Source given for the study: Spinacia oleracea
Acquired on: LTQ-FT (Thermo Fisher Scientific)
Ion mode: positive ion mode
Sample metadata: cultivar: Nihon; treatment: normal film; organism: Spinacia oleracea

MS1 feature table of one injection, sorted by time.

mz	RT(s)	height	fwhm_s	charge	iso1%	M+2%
657.145	1046	1.9e4	9	-	-	-
308.472	1046	1.3e4	7	-	-	-
789.816	1046	1.3e4	9	-	-	-
460.739	1046	9.4e3	11	-	-	-
502.621	1046	8.8e3	23	-	-	-
460.731	1046	8.5e3	15	-	-	-
381.036	1046	7.8e3	24	-	-	-
547.622	1047	2.4e4	11	-	-	-
780.288	1047	1.7e4	7	-	-	-
691.103	1047	1.4e4	10	-	-	-
352.139	1047	1.3e4	11	-	-	-
614.313	1047	1.2e4	18	-	-	-
812.419	1047	9.5e3	92	-	-	-
547.615	1047	8.1e3	14	-	-	-
547.288	1049	1.2e4	11	-	-	-
708.650	1051	1.8e4	7	3	104	-
1062.471	1052	2.4e4	7	2	113	-
552.847	1052	1.4e4	10	-	-	-
605.283	1052	1.3e4	10	1	50	-
1105.673	1052	1.1e4	12	-	-	-
425.269	1052	1.1e4	9	-	-	-
460.708	1052	1.0e4	14	-	-	-
502.590	1052	9.9e3	16	-	-	-
521.203	1052	9.5e3	7	-	-	-
309.998	1052	9.5e3	14	-	-	-
921.397	1052	9.1e3	9	-	-	-
246.124	1054	2.2e4	9	-	-	-
1105.694	1054	1.4e4	25	-	-	-
921.418	1054	1.1e4	48	-	-	-
789.799	1056	1.6e4	16	-	-	-
552.870	1056	1.2e4	29	-	-	-
460.727	1056	8.7e3	44	-	-	-
1305.788	1056	7.9e3	7	1	86	-
691.060	1058	2.0e4	16	-	-	-
614.278	1058	2.0e4	17	-	-	-
552.855	1058	1.8e4	10	-	-	-
593.199	1058	1.5e4	9	-	-	-
789.783	1058	1.5e4	7	-	-	-
502.597	1058	1.4e4	10	-	-	-
394.898	1058	1.3e4	21	-	-	-
425.275	1058	1.3e4	16	-	-	-
460.715	1058	1.1e4	14	-	-	-
368.572	1058	9.5e3	18	-	-	-
791.393	1059	1.8e4	9	2	144	-
691.086	1059	1.5e4	10	-	-	-
389.108	1061	1.3e4	11	-	-	-
406.135	1061	9.7e3	9	-	-	-
359.736	1061	8.5e3	9	-	-	-
539.594	1061	8.2e3	14	-	-	-
633.299	1063	1.0e4	10	-	-	-
425.291	1063	9.5e3	25	-	-	-
394.911	1063	8.2e3	18	-	-	-
503.215	1065	1.9e4	9	-	-	-
236.184	1065	1.8e4	16	-	-	-
309.998	1065	8.7e3	23	-	-	-
691.071	1067	1.6e4	17	-	-	-
425.279	1067	1.0e4	24	-	-	-
455.176	1067	8.7e3	8	-	-	-
386.203	1068	7.6e3	8	-	-	-
541.282	1074	1.3e4	30	-	-	-
552.885	1074	8.7e3	10	-	-	-
381.036	1074	8.2e3	32	-	-	-
236.184	1076	1.5e4	21	-	-	-
614.307	1076	1.3e4	15	-	-	-
394.919	1076	8.6e3	10	-	-	-
1095.276	1078	1.5e4	8	-	-	-
1095.478	1078	1.5e4	10	-	-	-
502.609	1078	9.3e3	31	-	-	-
550.178	1078	7.7e3	8	-	-	-
1095.679	1080	1.3e4	8	-	-	-
394.907	1080	9.7e3	13	-	-	-
1095.078	1080	8.2e3	8	-	-	-
350.117	1082	2.1e4	46	-	-	-
791.044	1084	2.3e4	8	-	-	-
691.062	1084	1.5e4	10	-	-	-
552.853	1084	1.2e4	10	-	-	-
1135.324	1084	1.1e4	8	1	54	-
308.001	1084	1.0e4	17	-	-	-
614.269	1084	7.6e3	23	-	-	-
1119.729	1086	2.1e4	210	-	-	-
642.223	1086	7.6e3	8	-	-	-
812.419	1090	9.8e3	62	-	-	-
236.184	1092	1.9e4	34	-	-	-
691.100	1092	1.6e4	17	-	-	-
541.281	1092	7.9e3	15	-	-	-
288.134	1093	3.0e4	8	-	-	-
645.251	1093	2.5e4	9	-	-	-
945.353	1097	2.3e4	10	3	129	-
552.882	1097	1.3e4	17	-	-	-
1120.732	1097	1.0e4	42	-	-	-
502.624	1097	1.0e4	19	-	-	-
1054.386	1099	1.1e4	6	-	-	-
674.143	1099	8.9e3	8	-	-	-
674.343	1101	1.1e4	8	-	-	-
541.282	1101	9.3e3	22	-	-	-
457.112	1105	2.2e4	8	1	26	-
964.031	1107	2.9e4	8	-	-	-
1124.685	1107	1.1e4	64	1	42	-
440.149	1109	1.7e4	7	-	-	-
1382.121	1109	1.1e4	11	-	-	-
308.001	1111	1.1e4	26	-	-	-
818.273	1111	9.7e3	8	-	-	-
789.790	1112	2.2e4	7	-	-	-
332.150	1112	1.7e4	6	-	-	-
298.109	1112	1.1e4	11	-	-	-
331.817	1112	1.1e4	14	-	-	-
309.998	1112	1.0e4	34	-	-	-
269.802	1112	9.0e3	10	-	-	-
461.206	1114	2.6e4	6	2	44	-
691.110	1114	2.5e4	11	-	-	-
345.161	1114	2.4e4	6	-	-	-
614.324	1114	2.3e4	8	-	-	-
789.828	1114	1.9e4	13	-	-	-
1105.748	1114	1.7e4	9	-	-	-
1382.168	1114	1.6e4	13	-	-	-
539.583	1114	1.1e4	9	-	-	-
179.869	1114	8.3e3	6	-	-	-
341.829	1115	2.6e4	8	-	-	-
341.160	1115	2.1e4	11	-	-	-
921.457	1115	1.7e4	9	-	-	-
394.917	1115	1.6e4	8	-	-	-
170.416	1115	1.1e4	6	-	-	-
215.843	1115	8.8e3	10	-	-	-
269.797	1115	8.6e3	13	-	-	-
573.314	1118	2.0e4	9	-	-	-
801.247	1118	9.3e3	16	-	-	-
591.172	1118	9.1e3	13	-	-	-
804.294	1120	1.2e4	7	-	-	-
350.117	1122	1.9e4	13	1	34	-
552.851	1122	9.5e3	25	-	-	-
691.057	1122	8.8e3	16	-	-	-
309.998	1122	8.6e3	15	-	-	-
691.070	1123	1.8e4	9	-	-	-
552.859	1123	1.4e4	14	-	-	-
460.731	1125	2.2e4	12	-	-	-
368.589	1125	1.6e4	21	-	-	-
349.474	1127	2.9e4	7	-	-	-
921.440	1127	2.8e4	12	-	-	-
394.913	1127	2.4e4	12	-	-	-
539.601	1127	2.4e4	12	-	-	-
786.542	1127	2.3e4	9	-	-	-
349.581	1127	2.2e4	7	3	79	-
425.294	1127	2.2e4	9	-	-	-
1048.896	1127	2.1e4	5	-	-	-
425.288	1127	2.0e4	10	-	-	-
215.842	1127	2.0e4	7	-	-	-
502.619	1127	1.9e4	14	-	-	-
359.731	1127	1.9e4	9	-	-	-
614.287	1127	1.9e4	10	-	-	-
215.841	1127	1.7e4	14	-	-	-
1048.940	1127	1.6e4	5	-	-	-
269.803	1127	1.6e4	10	-	-	-
269.799	1127	1.6e4	9	-	-	-
368.584	1127	1.5e4	12	-	-	-
179.868	1127	1.5e4	9	-	-	-
524.874	1127	1.4e4	5	-	-	-
502.608	1127	1.3e4	25	-	-	-
215.844	1127	1.3e4	14	-	-	-
359.740	1127	1.3e4	17	-	-	-
359.728	1127	1.2e4	14	-	-	-
223.508	1127	1.2e4	9	-	-	-
349.684	1127	1.2e4	7	-	-	-
800.273	1127	1.2e4	9	-	-	-
154.173	1127	1.1e4	9	-	-	-
1108.656	1127	1.1e4	23	-	-	-
345.552	1127	1.0e4	15	-	-	-
134.901	1127	1.0e4	14	-	-	-
327.704	1127	9.2e3	17	-	-	-
380.028	1127	8.8e3	12	-	-	-
425.300	1127	8.6e3	10	-	-	-
1048.810	1127	8.5e3	7	-	-	-
359.749	1127	8.3e3	27	-	-	-
1048.865	1127	8.3e3	7	-	-	-
327.692	1127	7.8e3	12	-	-	-
460.725	1128	2.9e4	9	-	-	-
425.285	1128	2.9e4	10	-	-	-
502.611	1128	2.8e4	12	-	-	-
539.595	1128	2.4e4	10	-	-	-
359.736	1128	2.2e4	9	-	-	-
368.581	1128	2.1e4	12	-	-	-
349.692	1128	1.8e4	9	-	-	-
349.469	1128	1.8e4	7	3	65	-
614.319	1128	1.6e4	16	-	-	-
394.904	1128	1.5e4	12	-	-	-
368.578	1128	1.5e4	9	-	-	-
345.548	1128	1.4e4	9	-	-	-
425.280	1128	1.3e4	12	-	-	-
179.869	1128	1.2e4	9	-	-	-
406.165	1128	1.2e4	34	-	-	-
524.201	1128	9.4e3	9	-	-	-
307.154	1128	8.5e3	10	-	-	-
269.788	1128	8.0e3	22	-	-	-
345.543	1128	7.9e3	14	-	-	-
236.184	1130	2.0e4	17	-	-	-
921.396	1130	1.7e4	12	-	-	-
425.266	1130	1.6e4	10	-	-	-
344.135	1130	1.2e4	10	-	-	-
826.361	1132	9.5e3	7	-	-	-
308.001	1134	1.3e4	36	-	-	-
552.893	1135	1.0e4	12	-	-	-
309.998	1135	7.7e3	9	-	-	-
626.214	1139	8.2e3	7	-	-	-
471.187	1141	1.5e4	7	-	-	-
789.798	1141	1.3e4	11	-	-	-
552.865	1141	1.3e4	13	-	-	-
528.278	1141	1.2e4	7	-	-	-
460.723	1141	8.9e3	15	-	-	-
1105.700	1141	8.3e3	16	-	-	-
631.228	1142	2.0e4	9	-	-	-
1289.365	1144	2.4e4	8	1	62	-
671.183	1144	1.7e4	7	-	-	-
1172.581	1144	1.3e4	7	1	52	-
1120.733	1144	8.7e3	55	-	-	-
812.420	1146	9.2e3	52	-	-	-
350.117	1148	2.3e4	38	-	-	-
541.282	1148	1.4e4	62	-	-	-
1140.658	1148	1.0e4	17	-	-	-
309.998	1148	9.5e3	11	-	-	-
614.282	1150	1.6e4	8	-	-	-
691.066	1150	1.4e4	19	-	-	-
614.857	1152	1.9e4	13	2	61	-
951.262	1152	1.0e4	11	1	42	-
551.854	1152	8.5e3	41	2	38	-
1000.368	1154	1.5e4	13	-	-	-
266.233	1154	8.7e3	28	-	-	-
236.184	1156	2.0e4	18	-	-	-
1001.035	1156	1.7e4	9	3	106	-
552.849	1156	1.7e4	7	-	-	-
502.592	1156	1.2e4	20	-	-	-
460.710	1156	1.1e4	18	-	-	-
425.270	1156	1.1e4	22	-	-	-
614.289	1157	2.9e4	10	-	-	-
789.793	1157	2.7e4	8	-	-	-
921.417	1157	2.0e4	18	-	-	-
502.601	1157	1.7e4	10	-	-	-
1148.759	1157	1.7e4	7	-	-	-
460.719	1157	1.7e4	10	-	-	-
394.908	1157	1.6e4	7	-	-	-
539.595	1157	1.4e4	12	-	-	-
368.581	1157	1.2e4	10	-	-	-
359.729	1157	1.0e4	12	-	-	-
539.611	1157	9.5e3	20	-	-	-
552.860	1159	2.6e4	8	-	-	-
521.874	1159	2.4e4	5	-	-	-
782.794	1159	2.0e4	7	2	61	-
1097.303	1159	1.7e4	7	-	-	-
394.903	1159	1.7e4	10	-	-	-
425.280	1159	1.7e4	9	-	-	-
697.877	1159	1.6e4	10	3	67	-
782.543	1159	1.5e4	5	2	106	-
1044.108	1159	1.5e4	7	-	-	-
1044.293	1159	1.5e4	5	-	-	-
368.577	1159	1.3e4	14	-	-	-
359.734	1159	1.3e4	14	-	-	-
269.804	1159	1.1e4	10	-	-	-
215.842	1159	1.1e4	10	-	-	-
179.869	1159	1.1e4	7	-	-	-
309.998	1159	1.0e4	14	-	-	-
215.844	1159	9.5e3	16	-	-	-
1049.393	1159	9.4e3	10	3	106	-
154.173	1159	8.2e3	7	-	-	-
345.541	1159	7.8e3	12	-	-	-
789.763	1161	2.3e4	14	-	-	-
394.889	1161	2.2e4	7	-	-	-
425.265	1161	2.1e4	13	-	-	-
460.703	1161	2.0e4	16	-	-	-
594.697	1161	1.8e4	7	-	-	-
1043.631	1161	1.7e4	10	-	-	-
359.738	1161	1.5e4	7	-	-	-
751.247	1161	1.5e4	7	-	-	-
368.562	1161	1.3e4	10	-	-	-
539.585	1161	1.3e4	7	-	-	-
539.603	1161	1.2e4	8	-	-	-
582.277	1161	1.0e4	11	-	-	-
345.530	1161	1.0e4	16	-	-	-
269.799	1161	9.6e3	13	-	-	-
552.841	1162	2.8e4	11	-	-	-
1150.442	1162	2.2e4	7	-	-	-
420.187	1162	2.0e4	7	-	-	-
394.895	1162	1.2e4	24	-	-	-
379.039	1164	2.9e4	350	-	-	-
614.272	1164	2.3e4	20	-	-	-
1139.657	1164	1.3e4	59	-	-	-
368.567	1164	9.1e3	22	-	-	-
695.277	1166	2.4e4	8	-	-	-
712.304	1166	2.4e4	8	-	-	-
833.238	1166	1.7e4	8	-	-	-
374.145	1166	1.6e4	8	-	-	-
691.037	1168	9.7e3	15	-	-	-
350.117	1170	2.4e4	61	-	-	-
425.276	1170	9.7e3	19	-	-	-
1025.383	1172	1.9e4	6	-	-	-
1049.051	1172	1.5e4	8	-	-	-
1123.682	1172	1.4e4	61	1	65	22
521.203	1174	2.3e4	8	-	-	-
458.166	1174	2.2e4	10	-	-	-
388.213	1174	1.8e4	8	-	-	-
670.367	1174	9.2e3	8	-	-	-
1119.730	1176	2.6e4	30	-	-	-
302.124	1176	2.3e4	8	-	-	-
439.182	1176	2.2e4	8	-	-	-
691.068	1176	2.0e4	15	-	-	-
614.285	1176	1.9e4	17	-	-	-
789.788	1176	1.5e4	17	-	-	-
456.208	1176	1.5e4	8	-	-	-
1140.660	1176	1.2e4	19	-	-	-
491.177	1176	1.2e4	9	-	-	-
541.283	1176	1.0e4	19	-	-	-
610.478	1176	9.9e3	9	-	-	-
236.184	1178	1.8e4	26	-	-	-
665.975	1178	1.3e4	13	-	-	-
732.473	1178	1.2e4	15	-	-	-
732.773	1178	1.2e4	9	-	-	-
915.337	1178	1.2e4	11	-	-	-
666.066	1178	1.1e4	11	-	-	-
368.573	1178	7.6e3	17	-	-	-
1001.662	1180	2.1e4	7	3	95	-
995.268	1180	1.9e4	7	1	54	-
609.219	1180	1.8e4	9	-	-	-
394.906	1180	1.4e4	22	-	-	-
732.570	1180	1.4e4	9	-	-	-
1007.047	1180	1.4e4	11	-	-	-
864.331	1180	1.0e4	7	-	-	-
215.841	1180	8.5e3	15	-	-	-
552.850	1180	8.1e3	15	-	-	-
1007.718	1180	8.0e3	11	-	-	-
732.372	1182	1.4e4	17	-	-	-
359.736	1182	1.1e4	7	-	-	-
500.684	1182	9.1e3	7	-	-	-
539.603	1182	8.9e3	13	-	-	-
486.219	1183	2.6e4	7	-	-	-
819.221	1183	1.6e4	7	-	-	-
1025.387	1183	1.4e4	5	-	-	-
732.673	1183	1.2e4	11	-	-	-
666.157	1183	1.1e4	13	-	-	-
660.002	1183	1.1e4	7	-	-	-
309.998	1183	9.7e3	17	-	-	-
308.001	1183	9.0e3	38	-	-	-
1026.055	1183	7.6e3	15	-	-	-
691.075	1185	2.7e4	64	-	-	-
610.812	1185	1.1e4	15	-	-	-
610.561	1185	8.3e3	17	-	-	-
357.119	1187	2.1e4	6	-	-	-
460.723	1187	1.3e4	30	-	-	-
502.607	1187	1.3e4	26	-	-	-
1445.041	1189	2.2e4	7	-	-	-
425.298	1189	1.9e4	17	-	-	-
425.287	1189	1.7e4	38	-	-	-
327.577	1189	1.4e4	7	-	-	-
988.708	1191	3.0e4	7	-	-	-
394.914	1191	2.9e4	15	-	-	-
1105.721	1191	2.8e4	15	-	-	-
921.442	1191	2.8e4	11	-	-	-
491.181	1191	2.7e4	7	2	76	-
502.616	1191	2.6e4	13	-	-	-
263.070	1191	2.4e4	7	-	-	-
460.732	1191	2.3e4	13	-	-	-
982.950	1191	2.2e4	7	-	-	-
368.587	1191	2.0e4	13	-	-	-
790.159	1191	1.8e4	9	-	-	-
345.551	1191	1.5e4	11	-	-	-
744.386	1191	1.4e4	13	-	-	-
327.689	1191	1.4e4	9	-	-	-
811.193	1191	1.4e4	11	-	-	-
983.082	1191	9.4e3	9	-	-	-
325.226	1191	9.1e3	32	-	-	-
266.233	1191	8.0e3	9	-	-	-
981.368	1193	2.7e4	7	3	153	-
394.910	1193	2.7e4	17	-	-	-
502.610	1193	2.5e4	32	-	-	-
460.728	1193	2.3e4	32	-	-	-
394.919	1193	2.1e4	23	-	-	-
368.583	1193	1.9e4	27	-	-	-
827.167	1193	1.4e4	9	-	-	-
552.858	1193	1.3e4	13	-	-	-
309.998	1193	1.3e4	51	-	-	-
609.407	1193	1.3e4	19	-	-	-
837.180	1193	1.2e4	13	-	-	-
1059.994	1193	1.2e4	21	-	-	-
345.547	1193	1.1e4	36	-	-	-
327.691	1193	1.1e4	13	-	-	-
325.221	1193	1.1e4	17	-	-	-
1204.516	1193	8.8e3	13	2	183	-
552.883	1194	2.9e4	15	-	-	-
552.889	1194	2.8e4	17	-	-	-
394.923	1194	2.2e4	7	-	-	-
425.302	1194	2.1e4	15	-	-	-
502.627	1194	1.9e4	21	-	-	-
460.737	1194	1.8e4	21	-	-	-
368.593	1194	1.4e4	21	-	-	-
345.556	1194	1.1e4	17	-	-	-
669.945	1194	1.1e4	13	-	-	-
1059.704	1194	9.1e3	23	-	-	-
223.508	1194	7.9e3	32	-	-	-
613.272	1196	2.8e4	7	-	-	-
691.115	1196	2.6e4	9	-	-	-
1006.049	1196	2.5e4	6	3	189	-
921.467	1196	2.5e4	11	-	-	-
669.645	1196	2.3e4	9	-	-	-
359.737	1196	2.0e4	11	-	-	-
